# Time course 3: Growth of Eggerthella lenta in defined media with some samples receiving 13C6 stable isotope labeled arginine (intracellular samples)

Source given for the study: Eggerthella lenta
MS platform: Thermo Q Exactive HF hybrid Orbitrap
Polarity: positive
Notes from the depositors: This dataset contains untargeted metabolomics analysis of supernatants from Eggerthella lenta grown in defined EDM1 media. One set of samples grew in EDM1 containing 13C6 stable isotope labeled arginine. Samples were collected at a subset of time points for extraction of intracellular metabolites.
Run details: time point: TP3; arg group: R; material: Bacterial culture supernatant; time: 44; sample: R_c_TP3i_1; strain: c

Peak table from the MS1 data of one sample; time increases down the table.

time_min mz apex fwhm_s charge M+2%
8.50 214.0669 2.3e5 3 - -
8.50 214.1193 9.2e4 14 - -
8.50 188.0349 7.2e4 5 - -
8.52 218.1251 4.0e5 3 - -
8.52 142.0039 1.8e5 55 - -
8.52 242.0228 9.9e4 3 - -
8.52 268.9832 8.8e4 3 - -
8.52 182.1904 4.1e4 50 - -
8.53 191.0407 2.0e5 4 - -
8.53 97.9688 1.2e5 10 - -
8.54 75.0999 3.5e5 4 - -
8.54 139.1231 2.7e5 39 - -
8.54 95.0492 2.6e5 14 1 -
8.54 196.1803 1.8e5 31 - -
8.54 198.1959 6.9e4 14 - -
8.54 196.1518 6.3e4 12 - -
8.54 119.0855 5.7e4 4 - -
8.54 170.1174 3.7e4 37 - -
8.54 200.0744 3.6e4 5 - -
8.55 214.1225 7.7e4 12 - -
8.56 214.0457 5.8e4 11 - -
8.56 214.1406 5.2e4 5 - -
8.58 214.1495 2.6e5 10 - -
8.58 251.1751 1.3e5 3 - -
8.59 175.1191 5.6e5 4 1 -
8.59 169.0585 4.1e5 3 - -
8.59 75.0998 3.8e5 3 - -
8.59 84.0445 2.0e5 7 - -
8.59 159.0765 9.6e4 3 - -
8.59 197.1676 9.0e4 9 - -
8.59 372.0550 8.7e4 3 - -
8.59 235.0018 7.7e4 3 - -
8.59 156.0769 7.1e4 3 - -
8.59 550.9983 5.7e4 3 - -
8.59 441.2976 5.1e4 5 - -
8.59 529.0172 4.6e4 3 - -
8.59 406.9527 4.2e4 5 - -
8.59 101.0710 4.2e4 7 - -
8.59 389.9733 3.9e4 4 - -
8.60 265.0121 4.7e5 4 - -
8.60 286.9937 3.8e5 4 - -
8.60 120.0656 3.3e5 22 - -
8.60 214.0334 3.2e5 12 - -
8.60 346.0095 2.2e5 5 - -
8.60 122.0813 1.8e5 6 - -
8.60 176.1033 1.7e5 4 - -
8.60 369.0465 1.3e5 5 - -
8.60 370.0543 1.2e5 3 - -
8.60 392.0365 1.0e5 3 - -
8.60 414.0186 1.0e5 4 - -
8.60 391.0288 1.0e5 3 - -
8.60 133.0972 9.2e4 4 - -
8.60 264.0046 9.0e4 4 - -
8.60 451.0524 8.2e4 4 - -
8.60 473.0344 7.0e4 3 - -
8.60 233.1219 6.3e4 47 - -
8.60 267.0121 6.1e4 4 - -
8.60 394.0374 6.0e4 3 - -
8.60 107.0470 5.6e4 4 - -
8.60 165.0637 4.4e4 14 - -
8.60 365.1057 4.4e4 3 - -
8.60 228.2319 4.2e4 46 - -
8.60 182.0927 3.8e4 3 - -
8.61 120.1035 2.9e5 12 - -
8.61 214.0672 2.3e5 5 - -
8.61 86.0601 1.3e5 35 - -
8.61 200.9963 9.4e4 6 - -
8.61 196.1872 6.4e4 17 - -
8.61 118.0688 5.3e4 11 - -
8.61 139.0503 4.9e4 13 - -
8.61 200.0740 4.5e4 7 - -
8.61 288.9942 3.7e4 4 - -
8.62 214.1088 3.9e5 2 - -
8.62 150.0139 3.5e5 7 - -
8.62 205.9747 1.7e5 8 - -
8.62 114.0663 1.3e5 49 - -
8.62 279.9280 7.9e4 6 - -
8.62 364.9371 5.4e4 6 - -
8.62 277.0385 5.2e4 5 - -
8.62 250.1778 4.3e4 7 - -
8.64 196.1835 7.8e4 37 - -
8.64 217.9283 5.7e4 6 - -
8.64 195.9462 3.7e4 4 - -
8.65 227.9567 1.5e5 8 - -
8.65 142.9482 1.1e5 58 - -
8.65 214.0566 8.8e4 8 - -
8.65 78.0422 6.1e4 12 - -
8.65 180.9897 4.3e4 11 - -
8.66 158.1177 4.7e5 179 - -
8.66 120.1035 2.7e5 5 - -
8.66 88.0757 2.1e5 30 - -
8.66 142.0039 1.9e5 55 - -
8.66 113.9638 1.1e5 33 - -
8.66 125.0711 9.5e4 57 - -
8.66 200.1916 8.6e4 61 - -
8.66 196.1560 8.3e4 17 - -
8.66 231.1029 7.1e4 61 - -
8.66 159.0267 5.7e4 8 - -
8.66 119.0855 5.2e4 7 - -
8.66 91.0543 5.0e4 48 - -
8.66 249.9391 4.8e4 4 - -
8.66 141.9835 3.6e4 4 - -
8.67 214.1293 7.3e4 4 - -
8.67 196.1192 6.8e4 33 - -
8.67 313.1435 6.3e4 15 - -
8.67 157.0838 5.8e4 8 - -
8.67 198.1742 5.4e4 5 - -
8.67 199.9754 4.9e4 5 - -
8.68 100.1121 1.4e5 30 1 -
8.68 90.9767 4.4e4 6 - -
8.70 75.0999 3.7e5 4 - -
8.70 130.0500 3.3e5 4 - -
8.70 192.0240 1.3e5 3 - -
8.70 243.0058 6.2e4 2 - -
8.70 269.9674 4.2e4 2 - -
8.71 84.0445 1.6e5 3 - -
8.73 198.1769 2.5e5 21 - -
8.73 74.0987 1.1e5 13 - -
8.73 196.1528 5.5e4 4 - -
8.74 220.0667 2.5e5 9 - -
8.74 237.1602 1.7e5 4 - -
8.75 427.0999 1.1e5 5 - -
8.75 119.0856 6.9e4 26 - -
8.75 217.0980 6.8e4 25 - -
8.75 195.1223 5.9e4 7 - -
8.75 231.1458 4.6e4 6 - -
8.75 90.0550 4.2e5 13 - -
8.75 75.0999 3.3e5 7 - -
8.75 220.1703 5.8e4 79 - -
8.75 141.1024 4.7e4 7 - -
8.75 601.1884 4.4e4 4 - -
8.76 70.0652 5.8e5 5 - -
8.76 405.1182 3.5e5 4 - -
8.76 114.0550 3.2e5 4 - -
8.76 160.0740 2.0e5 3 - -
8.76 395.1627 1.5e5 4 - -
8.76 130.0976 1.5e5 4 - -
8.76 580.2139 1.4e5 3 1 -
8.76 602.1956 1.4e5 4 - -
8.76 141.0659 1.2e5 4 - -
8.76 98.0713 1.2e5 45 - -
8.76 213.2074 8.8e4 11 - -
8.76 97.0761 7.5e4 5 - -
8.76 78.0422 5.2e4 4 - -
8.76 176.7607 5.2e4 4 - -
8.76 87.7983 5.1e4 2 - -
8.76 128.1071 4.8e4 12 - -
8.76 175.4488 4.2e4 4 - -
8.76 579.2062 4.2e4 2 - -
8.76 176.7650 3.8e4 4 - -
8.76 160.0310 3.7e4 45 - -
8.77 133.0972 2.7e5 4 - -
8.77 86.0601 1.6e5 33 - -
8.77 199.0823 1.4e5 4 - -
8.77 181.0586 4.0e4 3 - -
8.78 214.0345 3.1e5 4 - -
8.78 214.1496 2.7e5 4 - -
8.78 175.1192 2.6e5 5 - -
8.78 230.0223 7.6e4 5 - -
8.78 404.1101 7.1e4 4 - -
8.78 170.0273 6.8e4 96 - -
8.78 407.1187 6.2e4 5 - -
8.78 196.1211 6.2e4 4 - -
8.78 196.2221 4.4e4 6 - -
8.79 540.2014 2.4e5 3 - -
8.79 271.0490 1.9e5 8 - -
8.79 150.0584 1.8e5 11 - -
8.79 214.9773 8.4e4 7 - -
8.79 154.0445 3.8e4 38 - -
8.80 381.0796 7.6e4 3 - -
8.81 298.0097 9.1e4 5 - -
8.81 388.1816 7.4e4 6 - -
8.81 129.0659 3.6e4 38 - -
8.84 114.1026 5.4e4 4 - -
8.84 200.0743 5.0e4 18 - -
8.84 165.0636 3.8e4 8 - -
8.85 195.1225 4.5e4 12 - -
8.86 119.0688 2.7e5 4 - -
8.86 105.0448 1.8e5 37 - -
8.86 494.8124 9.3e4 24 - -
8.86 121.0649 5.8e4 20 - -
8.86 274.2742 4.4e4 9 - -
8.87 95.0492 2.8e5 20 - -
8.87 214.1500 2.7e5 4 - -
8.87 111.0917 1.8e5 3 - -
8.87 97.9688 1.4e5 15 - -
8.87 214.1190 1.3e5 7 - -
8.87 61.0398 1.0e5 80 - -
8.88 198.1768 2.3e5 8 - -
8.88 343.1238 1.7e5 6 - -
8.88 360.1501 1.6e5 4 - -
8.88 325.1135 8.9e4 4 - -
8.88 163.0601 6.3e4 4 - -
8.88 213.9672 4.2e4 4 - -
8.88 443.0487 4.0e4 4 - -
8.88 85.0284 3.7e4 3 - -
8.88 184.1814 3.6e4 15 - -
8.89 196.1803 1.9e5 20 - -
8.89 198.1961 6.6e4 7 - -
8.89 112.0757 4.4e4 16 - -
8.89 109.0761 4.1e4 9 - -
8.89 223.0544 3.9e4 7 - -
8.90 215.1052 1.1e5 6 - -
8.90 214.2113 4.3e4 4 - -
8.91 115.0867 5.8e5 2 - -
8.91 60.0446 4.0e5 6 - -
8.91 64.0159 7.5e4 25 - -
8.91 78.0422 5.6e4 6 - -
8.91 203.1501 5.3e4 3 - -
8.91 239.1495 3.7e4 20 - -
8.92 167.0896 8.2e4 106 - -
8.92 260.1510 3.7e4 9 - -
8.92 118.0884 3.7e4 9 - -
8.94 92.0370 2.0e5 46 - -
8.94 214.9767 1.1e5 8 - -
8.95 214.0512 5.4e4 11 - -
8.95 208.1818 4.1e4 13 - -
8.95 213.9723 3.6e4 6 - -
8.96 60.0446 3.3e5 7 - -
8.96 214.0672 2.7e5 6 1 -
8.96 214.1158 1.6e5 5 - -
8.97 100.1122 1.5e5 10 - -
8.97 213.2076 9.0e4 11 - -
8.97 157.0837 7.3e4 25 - -
8.97 231.1303 6.2e4 11 - -
8.98 199.9754 6.1e4 22 - -
8.98 103.1230 4.4e4 5 - -
8.99 159.9694 1.5e5 26 - -
8.99 159.0266 4.3e4 15 - -
8.99 261.9178 4.3e4 9 - -
8.99 127.0728 3.9e4 15 - -
8.99 200.0746 3.9e4 10 - -
9.00 107.9668 8.1e4 18 - -
9.00 217.0980 7.2e4 28 - -
9.00 233.1220 6.9e4 25 - -
9.00 304.8941 5.4e4 21 - -
9.00 172.9566 3.7e4 22 - -
9.01 214.1226 9.4e4 5 - -
9.01 214.0519 7.0e4 10 - -
9.01 139.0503 3.6e4 11 - -
9.03 89.0598 6.7e4 6 - -
9.03 106.0499 6.2e4 5 - -
9.03 138.9955 5.7e4 14 - -
9.04 214.0306 2.9e5 6 - -
9.04 198.1769 2.3e5 8 - -
9.04 231.1109 1.5e5 4 - -
9.04 213.9683 3.7e4 4 - -
9.04 183.1498 3.6e4 26 - -
9.05 196.1866 5.5e4 20 - -
9.05 214.0531 5.4e4 3 - -
9.06 60.0446 3.3e5 6 - -
9.06 216.1458 2.1e5 4 - -
9.06 90.9767 7.5e4 22 - -
9.06 108.5764 5.1e4 4 - -
9.06 209.9459 5.0e4 22 - -
9.08 95.0492 2.7e5 4 - -
9.08 214.0354 1.9e5 4 - -
9.08 196.2193 6.8e4 35 - -
9.08 139.9633 6.0e4 23 - -
9.08 180.9897 4.7e4 26 - -
9.08 168.9198 4.0e4 18 - -
9.09 196.1657 3.6e5 4 1 -
9.09 216.0734 4.8e4 7 - -
9.09 260.1512 4.0e4 6 - -
9.11 198.1960 6.2e4 15 - -
9.11 231.1303 6.1e4 6 - -
9.11 159.0265 5.1e4 10 - -
9.11 274.2744 3.8e4 10 - -
9.11 214.2104 3.7e4 3 - -
9.12 88.0757 2.0e5 10 - -
9.12 105.0448 1.7e5 8 - -
9.12 196.1799 1.6e5 19 - -
9.12 100.1121 1.3e5 7 - -
9.12 215.1048 1.0e5 14 - -
9.12 234.1152 5.8e4 86 - -
9.12 139.0501 4.4e4 3 - -
9.12 140.9618 4.2e4 15 - -
9.13 352.0635 3.1e5 4 - -
9.13 75.0999 2.8e5 3 - -
9.13 374.0453 1.0e5 4 - -
9.14 90.0550 4.3e5 8 - -
9.14 189.1352 7.1e4 3 - -
9.14 186.9812 6.8e4 32 - -
9.14 143.9591 6.8e4 25 - -
9.14 209.0922 5.8e4 10 - -
9.14 183.9889 4.7e4 10 - -
9.15 120.1035 3.1e5 29 - -
9.15 198.1768 2.6e5 11 - -
9.15 150.0584 1.5e5 18 - -
9.15 140.9958 8.1e4 62 - -
9.15 188.1397 6.6e4 3 - -
9.15 139.9880 6.3e4 47 - -
9.15 287.8890 4.8e4 21 - -
9.15 125.9864 3.7e4 16 - -
9.17 196.1835 8.0e4 27 - -
9.17 196.1900 4.6e4 14 - -
9.17 242.8737 3.8e4 11 - -
9.18 164.9301 8.1e4 15 - -
9.18 127.0979 5.5e4 5 - -
9.18 261.9176 4.4e4 5 - -
9.19 142.9482 2.6e5 6 - -
9.19 193.9298 1.0e5 14 - -
9.19 73.0761 8.8e4 9 - -
9.19 234.9561 8.5e4 8 - -
9.19 220.8915 7.8e4 11 - -
9.19 262.9075 6.9e4 3 - -
9.21 214.0325 3.3e5 5 - -
9.21 291.9068 1.9e5 3 - -
9.21 370.8396 1.2e5 3 - -
9.21 78.0422 5.9e4 14 - -
9.21 106.0498 5.4e4 7 - -
9.21 139.0503 4.9e4 7 - -
9.22 196.1802 1.7e5 14 - -
9.22 468.8171 9.5e4 4 - -
9.22 174.1237 6.8e4 4 - -
9.22 445.8266 4.0e4 4 - -
9.23 154.0170 6.3e4 4 - -
9.24 98.9842 6.1e5 2 - -
9.24 106.0497 5.6e4 3 - -
9.24 132.1044 4.8e4 5 - -
9.25 641.7809 3.6e4 3 - -
9.26 90.0550 4.3e5 4 - -
9.26 231.1029 7.5e4 34 - -
9.26 200.0744 5.2e4 20 - -
9.26 206.0667 4.6e4 10 - -
9.26 159.0264 4.5e4 3 - -
9.27 214.1465 3.3e5 4 - -
9.27 196.9609 1.9e5 6 - -
9.27 446.8344 1.8e5 12 - -
9.27 120.9662 1.1e5 10 - -
9.27 215.0806 9.5e4 4 - -
9.27 462.1476 3.6e4 12 - -
9.28 196.1656 3.7e5 9 1 -
9.28 214.0636 1.7e5 19 - -
9.28 197.1676 9.5e4 13 - -
9.28 214.0503 8.5e4 4 - -
9.28 448.8357 5.4e4 10 - -
9.28 438.8433 4.9e4 7 - -
9.28 416.8612 4.8e4 7 - -
9.28 278.8763 4.4e4 7 - -
9.28 546.8127 4.2e4 10 - -
9.29 214.9715 1.5e5 7 - -
9.30 70.0652 2.1e5 6 - -
9.30 119.0856 7.3e4 15 - -
9.30 218.9437 5.5e4 10 - -
9.30 214.1534 5.2e4 9 - -
9.30 149.0234 3.7e4 26 - -
9.31 60.0446 3.5e5 7 1 -
9.31 228.2320 3.8e4 5 - -
9.33 158.0364 4.6e4 4 - -
9.34 338.9024 5.7e4 11 - -
9.34 159.0265 4.6e4 5 - -
9.34 147.9836 4.1e4 12 - -
9.35 110.0713 3.8e5 3 - -
9.35 196.1560 1.0e5 28 - -
9.35 215.0774 5.0e4 9 - -
9.35 213.9689 3.8e4 14 - -
9.36 90.0550 4.3e5 12 - -
9.36 196.2214 6.8e4 12 - -
9.36 174.1279 6.1e4 74 - -
9.36 214.0414 5.5e4 14 - -
9.36 293.0982 5.4e4 10 - -
9.36 223.0544 3.9e4 25 - -
9.36 218.0843 3.7e4 8 - -
9.37 348.8575 3.2e5 12 - -
9.37 75.0999 2.6e5 24 - -
9.37 103.9556 2.0e5 14 - -
9.37 198.1814 1.7e5 6 - -
9.37 228.1966 1.6e5 98 - -
9.37 105.9539 1.1e5 10 - -
9.37 389.8840 7.9e4 11 - -
9.37 106.0498 5.8e4 4 - -
9.37 219.0481 5.5e4 35 - -
9.37 182.1904 5.5e4 5 - -
9.37 172.1335 4.1e4 7 - -
9.38 60.0446 3.3e5 2 - -
9.38 198.1769 2.6e5 10 - -
9.38 196.1615 2.4e5 43 - -
9.38 178.0588 1.5e5 3 - -
9.38 121.9663 1.4e5 13 - -
9.38 197.1676 1.1e5 3 - -
9.38 123.9644 6.8e4 12 - -
9.38 218.0912 5.1e4 22 - -
9.38 220.1704 4.0e4 2 - -
9.39 216.0807 1.1e5 6 - -
9.40 157.0741 1.5e5 2 - -
9.40 111.0553 4.6e4 23 - -
9.41 70.0653 5.1e5 2 - -
9.41 60.0446 4.6e5 9 - -
9.41 214.0320 3.7e5 12 - -
9.41 447.2081 2.0e5 7 - -
9.41 60.0557 1.3e5 2 - -
9.41 130.1591 8.7e4 32 - -
9.43 157.1088 6.1e5 4 - -
9.43 197.1005 4.8e5 5 - -
9.43 114.1025 3.7e5 2 - -
9.43 74.0240 2.3e5 4 - -
9.43 371.2130 1.2e5 6 - -
9.44 697.4546 3.6e5 3 1 -
9.44 131.1292 2.2e5 4 - -
